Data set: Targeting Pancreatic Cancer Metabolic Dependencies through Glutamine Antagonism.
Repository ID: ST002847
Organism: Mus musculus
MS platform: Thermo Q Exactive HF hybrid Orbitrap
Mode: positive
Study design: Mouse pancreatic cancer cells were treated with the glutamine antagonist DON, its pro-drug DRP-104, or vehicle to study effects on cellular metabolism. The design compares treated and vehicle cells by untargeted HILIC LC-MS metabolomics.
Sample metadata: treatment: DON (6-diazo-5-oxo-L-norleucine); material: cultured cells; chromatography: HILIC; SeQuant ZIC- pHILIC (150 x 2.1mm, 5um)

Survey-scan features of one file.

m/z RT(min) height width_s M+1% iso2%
440.060 10.79 4.1e5 22 20 46
179.040 10.79 3.0e5 15 - -
713.064 10.82 7.7e5 15 13 91
446.052 10.82 4.7e5 15 - -
499.055 10.82 3.2e5 12 - -
709.070 10.82 3.2e5 15 - -
338.049 10.84 5.8e5 17 - -
121.963 10.84 5.5e5 6 - -
121.984 10.84 4.6e5 10 - -
78.082 10.84 4.4e5 7 - -
122.007 10.84 4.2e5 7 - -
259.384 10.84 3.9e5 5 - -
717.058 10.84 3.5e5 14 - -
448.049 10.84 3.2e5 14 - -
78.058 10.84 3.0e5 7 - -
184.073 10.87 6.1e6 16 4 -
125.000 10.87 2.7e6 11 - -
121.986 10.87 7.8e5 8 - -
98.984 10.87 7.8e5 16 - -
257.959 10.87 6.5e5 11 - -
78.059 10.87 5.8e5 6 - -
78.071 10.87 5.5e5 6 - -
78.082 10.87 4.5e5 11 - -
258.110 10.90 7.9e8 17 9 1
104.107 10.90 2.1e7 17 3 -
362.083 10.90 2.9e6 22 5 -
284.106 10.90 1.7e6 17 9 -
515.211 10.90 1.2e6 10 17 -
262.102 10.90 9.3e5 13 25 -
121.987 10.90 8.9e5 11 - -
132.104 10.90 7.6e5 5 - -
711.068 10.90 7.5e5 15 - -
78.060 10.90 5.8e5 10 - -
122.009 10.90 5.1e5 11 - -
283.109 10.90 5.0e5 14 - -
340.046 10.90 4.9e5 17 - -
444.055 10.90 4.1e5 16 - -
78.071 10.90 3.8e5 11 - -
259.015 10.90 3.7e5 17 - -
257.209 10.90 3.6e5 17 - -
78.083 10.90 3.1e5 8 - -
132.049 10.93 1.7e6 8 - -
78.072 10.93 6.1e5 7 - -
78.083 10.93 5.9e5 10 - -
78.060 10.93 5.9e5 11 - -
121.964 10.93 4.8e5 13 - -
132.131 10.93 4.8e5 7 - -
164.029 10.93 3.4e5 10 - -
78.084 10.95 6.1e5 9 - -
257.130 10.95 5.9e5 9 - -
258.261 10.95 5.1e5 13 - -
257.961 10.95 5.0e5 8 - -
487.958 10.95 4.6e5 22 - -
132.436 10.95 4.5e5 12 - -
78.061 10.95 3.4e5 8 - -
120.066 10.98 2.8e7 17 3 -
102.055 10.98 6.4e6 17 4 -
74.061 10.98 5.9e6 17 3 -
132.105 10.98 2.1e6 8 22 -
258.186 10.98 1.6e6 19 - -
389.178 10.98 1.3e6 9 13 -
102.128 10.98 1.1e6 15 - -
121.988 10.98 9.6e5 10 - -
122.010 10.98 7.2e5 8 - -
132.021 10.98 6.7e5 15 - -
78.072 10.98 5.7e5 6 - -
121.966 10.98 5.3e5 14 - -
132.077 11.01 6.5e8 14 5 -
133.074 11.01 7.2e6 11 4 -
280.091 11.01 1.4e6 12 10 -
263.145 11.01 6.3e5 8 - -
131.718 11.01 5.2e5 14 - -
258.032 11.01 4.4e5 9 - -
78.074 11.01 4.0e5 6 - -
121.990 11.01 3.7e5 10 - -
78.062 11.01 3.6e5 8 - -
78.086 11.01 3.3e5 10 - -
117.076 11.01 2.9e5 16 - -
165.088 11.03 3.8e7 22 - -
156.077 11.03 2.6e7 22 3 -
118.079 11.03 8.5e6 22 - -
110.071 11.03 6.8e6 24 4 -
114.066 11.03 3.5e6 12 4 -
132.104 11.03 2.2e6 6 20 -
343.163 11.03 2.1e6 10 12 -
132.050 11.03 1.3e6 9 - -
164.085 11.03 1.0e6 25 - -
121.989 11.03 9.0e5 6 - -
132.132 11.03 7.4e5 12 - -
121.967 11.03 6.5e5 10 - -
78.073 11.03 5.5e5 12 - -
122.013 11.03 5.0e5 8 - -
131.747 11.03 4.6e5 9 - -
107.066 11.03 4.6e5 16 - -
78.085 11.03 4.4e5 9 - -
132.408 11.03 4.3e5 9 - -
164.091 11.03 4.0e5 20 - -
132.093 11.03 3.3e5 11 - -
125.076 11.05 2.7e6 15 - -
559.156 11.05 1.3e6 11 22 -
